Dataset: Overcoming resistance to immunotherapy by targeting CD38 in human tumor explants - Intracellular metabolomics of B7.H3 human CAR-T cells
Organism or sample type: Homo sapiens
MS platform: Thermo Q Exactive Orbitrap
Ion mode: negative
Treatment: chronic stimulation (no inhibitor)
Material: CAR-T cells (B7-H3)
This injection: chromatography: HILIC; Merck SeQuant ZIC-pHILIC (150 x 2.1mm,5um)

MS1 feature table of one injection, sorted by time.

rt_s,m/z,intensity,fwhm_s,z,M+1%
635,239.016,4.1e5,10,-,-
635,216.019,3.7e5,17,-,-
635,423.022,2.8e5,8,-,-
635,417.050,2.3e5,15,-,-
635,188.986,2.0e5,38,-,-
635,191.007,2.0e5,10,-,-
635,246.027,1.8e5,10,-,-
637,379.032,1.0e6,16,1,18
637,131.023,3.6e5,22,-,-
637,249.025,3.4e5,28,-,-
637,306.968,3.0e5,21,-,-
637,378.036,2.7e5,14,-,-
637,204.999,2.1e5,38,-,-
637,269.012,2.1e5,13,-,-
637,365.010,2.1e5,19,-,-
637,191.031,2.0e5,8,-,-
637,190.982,1.9e5,22,-,-
638,377.016,8.4e5,34,-,-
638,140.012,7.4e5,13,-,-
638,242.030,5.9e5,16,1,16
638,341.072,4.6e5,40,-,-
638,147.034,4.6e5,21,-,-
638,116.983,3.9e5,34,-,-
638,147.036,2.9e5,22,-,-
638,251.040,2.4e5,28,-,-
638,263.017,2.1e5,20,-,-
639,390.981,1.4e6,80,-,-
639,265.056,5.5e5,10,-,-
640,245.971,8.8e5,13,-,-
640,192.972,2.8e5,13,-,-
640,241.035,2.2e5,13,-,-
641,468.958,6.7e5,21,-,-
641,223.024,4.2e5,13,-,-
641,389.985,4.1e5,78,-,-
641,285.025,3.5e5,15,-,-
642,408.992,1.9e5,35,-,-
644,442.962,3.2e5,23,-,-
644,450.948,2.9e5,27,-,-
644,386.034,2.5e5,8,-,-
644,324.033,1.8e5,9,-,-
644,372.039,1.7e5,8,-,-
645,258.061,1.1e6,11,1,12
645,302.051,1.0e6,11,1,12
645,371.025,8.3e5,13,1,14
645,110.024,4.4e5,21,-,-
645,182.046,2.5e5,14,-,-
645,391.981,2.3e5,76,-,-
645,364.985,2.2e5,19,-,-
645,240.051,1.9e5,26,-,-
645,546.935,1.8e5,21,-,-
646,226.035,6.3e5,9,-,-
646,166.054,6.1e5,46,-,-
646,194.007,5.0e5,11,-,-
646,362.036,3.4e5,8,-,-
646,300.036,1.9e5,22,-,-
646,212.056,1.8e5,15,-,-
647,170.009,6.7e5,9,-,-
647,376.020,2.5e5,30,-,-
647,198.040,2.0e5,13,-,-
648,127.003,1.3e6,19,1,5
648,232.924,7.7e5,29,-,-
648,126.019,5.4e5,13,-,-
648,333.059,3.5e5,12,-,-
648,205.035,3.4e5,16,-,-
648,170.046,2.7e5,15,-,-
648,259.022,2.6e5,22,-,-
648,369.031,2.1e5,18,-,-
648,238.035,2.0e5,12,-,-
648,292.891,1.9e5,11,-,-
648,257.924,1.8e5,28,-,-
649,217.035,1.3e6,14,1,11
649,175.024,7.3e5,21,-,-
649,142.014,4.4e5,15,-,-
649,236.041,3.6e5,13,-,-
649,222.040,3.3e5,18,-,-
649,261.025,3.3e5,25,-,-
649,221.030,3.1e5,19,-,-
649,278.059,1.7e5,19,-,-
651,178.051,9.5e5,16,-,-
651,194.045,2.3e5,16,-,-
651,363.002,1.8e5,13,-,-
651,196.025,1.7e5,19,-,-
652,362.084,5.1e5,15,-,-
652,206.030,5.0e5,12,-,-
652,168.990,3.4e5,11,-,-
652,136.040,3.0e5,18,-,-
652,367.039,2.4e5,18,-,-
652,198.986,1.8e5,14,-,-
652,333.027,1.7e5,13,-,-
653,177.004,1.3e6,21,1,6
653,337.089,1.2e6,20,1,13
653,201.038,5.9e5,9,-,-
653,187.024,3.6e5,19,-,-
653,364.056,2.9e5,7,-,-
653,313.968,2.7e5,9,-,-
653,351.037,2.3e5,11,-,-
653,279.981,1.9e5,13,-,-
653,479.067,1.8e5,20,-,-
654,236.987,1.2e6,9,-,-
654,243.062,1.2e6,11,1,12
